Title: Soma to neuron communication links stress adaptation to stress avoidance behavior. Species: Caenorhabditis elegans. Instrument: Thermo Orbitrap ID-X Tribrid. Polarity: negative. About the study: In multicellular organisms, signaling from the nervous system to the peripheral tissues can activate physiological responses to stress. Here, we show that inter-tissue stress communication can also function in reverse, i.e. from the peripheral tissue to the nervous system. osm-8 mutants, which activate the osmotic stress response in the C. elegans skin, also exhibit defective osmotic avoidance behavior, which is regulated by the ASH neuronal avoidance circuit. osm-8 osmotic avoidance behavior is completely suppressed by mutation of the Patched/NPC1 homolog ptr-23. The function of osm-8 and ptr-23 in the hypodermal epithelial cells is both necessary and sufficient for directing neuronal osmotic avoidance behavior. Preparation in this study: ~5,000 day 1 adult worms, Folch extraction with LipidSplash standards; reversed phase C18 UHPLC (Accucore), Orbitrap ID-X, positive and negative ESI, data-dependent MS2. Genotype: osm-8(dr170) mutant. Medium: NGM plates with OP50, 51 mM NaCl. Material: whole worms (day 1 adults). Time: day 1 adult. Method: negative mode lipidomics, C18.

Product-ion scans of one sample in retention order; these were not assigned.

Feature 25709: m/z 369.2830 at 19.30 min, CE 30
59.0139:40 86.0044:13 87.0088:16 99.0087:20 152.0305:15 186.9370:16 352.3213:15 369.2838:100

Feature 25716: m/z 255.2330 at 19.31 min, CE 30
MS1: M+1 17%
173.0459:1 255.2328:100

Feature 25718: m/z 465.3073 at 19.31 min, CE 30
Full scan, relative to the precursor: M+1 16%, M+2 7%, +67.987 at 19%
59.0138:100 61.9883:14 170.1989:9 405.2878:29

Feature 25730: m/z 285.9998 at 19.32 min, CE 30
59.0139:100 71.0150:19 225.9798:19

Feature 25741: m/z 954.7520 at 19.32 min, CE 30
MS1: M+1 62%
241.2177:29 253.2174:100 254.2226:11 255.2331:29 256.2361:13 267.2333:60 269.2474:14 281.2487:25 954.7631:46

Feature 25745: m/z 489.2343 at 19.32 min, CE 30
59.0136:79 68.9172:71 87.0087:100 116.9741:61 155.8976:73 205.8121:65 275.8961:67 378.9494:71

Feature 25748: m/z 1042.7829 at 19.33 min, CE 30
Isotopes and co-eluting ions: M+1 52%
141.8559:23 295.2649:57 301.2175:100

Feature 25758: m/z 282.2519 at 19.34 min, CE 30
54.9376:6 65.2782:6 69.7875:6 135.3754:6 282.2525:100

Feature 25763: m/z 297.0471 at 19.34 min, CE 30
59.0137:93 121.0292:93 215.0916:100

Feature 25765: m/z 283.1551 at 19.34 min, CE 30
201.0251:100 283.1556:69

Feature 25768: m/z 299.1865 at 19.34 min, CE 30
59.0138:74 87.0089:18 217.0025:100

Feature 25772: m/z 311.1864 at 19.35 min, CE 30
223.2079:100

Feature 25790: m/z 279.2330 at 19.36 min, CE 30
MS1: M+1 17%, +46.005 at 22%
259.4637:10 279.2330:100

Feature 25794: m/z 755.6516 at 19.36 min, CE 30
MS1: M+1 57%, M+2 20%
80.9978:7 410.4147:7 417.2666:7 453.4563:11 465.4528:10 685.4576:6 694.6660:24 695.6696:100

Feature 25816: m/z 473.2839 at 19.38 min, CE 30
59.0139:29 160.9222:9 278.8274:10 473.2831:100

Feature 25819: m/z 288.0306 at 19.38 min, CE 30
59.0138:100 185.9626:6 203.9727:12 227.9731:18 228.0052:1 228.9816:4 229.9872:1

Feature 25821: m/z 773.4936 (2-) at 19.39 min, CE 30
152.9961:21 174.5485:4 303.2332:83 304.2383:14 305.2488:100 306.2519:22 439.2262:16 441.2427:12 584.9174:5 1241.7419:5

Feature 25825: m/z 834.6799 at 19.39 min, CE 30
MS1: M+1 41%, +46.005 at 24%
97.9054:11 112.9168:10 126.9033:10 141.0172:100 339.3917:10 712.1592:12 719.5115:11

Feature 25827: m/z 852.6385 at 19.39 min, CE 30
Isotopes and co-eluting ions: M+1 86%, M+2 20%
97.0657:7 100.9335:100 105.1024:6 141.0177:5 158.9753:64 317.3964:5

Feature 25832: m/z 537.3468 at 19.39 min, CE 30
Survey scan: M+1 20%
59.0139:100 61.9883:40 82.0403:32 477.3232:49 535.3265:33

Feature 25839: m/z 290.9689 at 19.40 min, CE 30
55.0618:10 59.0139:28 61.9882:100 127.0008:19 141.0156:10

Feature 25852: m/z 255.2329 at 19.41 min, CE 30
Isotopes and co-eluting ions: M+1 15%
173.0454:1 255.2328:100

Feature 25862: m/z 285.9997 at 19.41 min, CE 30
59.0138:100 101.7038:16 138.5064:20 182.3502:16

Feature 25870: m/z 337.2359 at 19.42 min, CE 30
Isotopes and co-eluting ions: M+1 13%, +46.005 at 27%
50.0065:14 59.0137:28 110.1502:16 173.1259:15 255.2007:21 255.2325:100 323.0354:15 337.2364:20

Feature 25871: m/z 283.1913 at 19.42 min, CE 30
201.0250:100

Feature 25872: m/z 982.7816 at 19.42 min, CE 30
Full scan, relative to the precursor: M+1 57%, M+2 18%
181.0506:12 219.1600:13 245.8594:12 253.2172:21 255.2340:19 267.2332:84 268.2361:12 269.2483:27 279.2332:48 280.2378:40 281.2473:61 282.2528:15 283.2639:19 295.2656:50 492.3332:14 753.4742:12 863.6899:14 982.7872:100

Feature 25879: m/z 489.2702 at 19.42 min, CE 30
59.0139:100 100.9338:39 143.0715:68 210.0855:35 248.0496:34 461.2587:37 489.2770:51

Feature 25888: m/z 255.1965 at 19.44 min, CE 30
173.0453:15 255.1984:100

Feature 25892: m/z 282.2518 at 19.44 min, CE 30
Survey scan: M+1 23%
86.1091:9 102.7576:7 201.0265:12 282.2517:100

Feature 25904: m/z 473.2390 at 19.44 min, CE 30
59.0140:100 135.4566:27 147.2115:26

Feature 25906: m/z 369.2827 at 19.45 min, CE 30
59.0138:48 64.0087:15 133.8268:14 141.9704:13 249.2391:14 369.2841:100

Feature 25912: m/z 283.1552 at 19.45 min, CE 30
201.0251:100 283.1555:84

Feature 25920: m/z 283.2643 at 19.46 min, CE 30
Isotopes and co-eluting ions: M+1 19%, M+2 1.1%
201.0260:1 283.2645:100

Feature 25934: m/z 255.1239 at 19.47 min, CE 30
211.1339:100

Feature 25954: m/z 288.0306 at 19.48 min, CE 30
59.0139:100 185.9623:2 203.9731:16 227.9733:16 228.9806:4

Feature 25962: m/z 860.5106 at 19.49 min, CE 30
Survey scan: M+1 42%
136.9154:92 234.8365:92 305.1057:86 430.1064:96 430.3582:93 551.8503:100

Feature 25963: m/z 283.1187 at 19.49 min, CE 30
201.0257:100

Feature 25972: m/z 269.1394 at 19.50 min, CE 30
157.0040:100

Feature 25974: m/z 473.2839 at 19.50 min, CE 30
59.0138:53 87.0090:14 451.7870:9 473.2823:100

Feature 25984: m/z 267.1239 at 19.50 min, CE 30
56.0689:79 173.1171:100 177.9131:83 195.8242:87
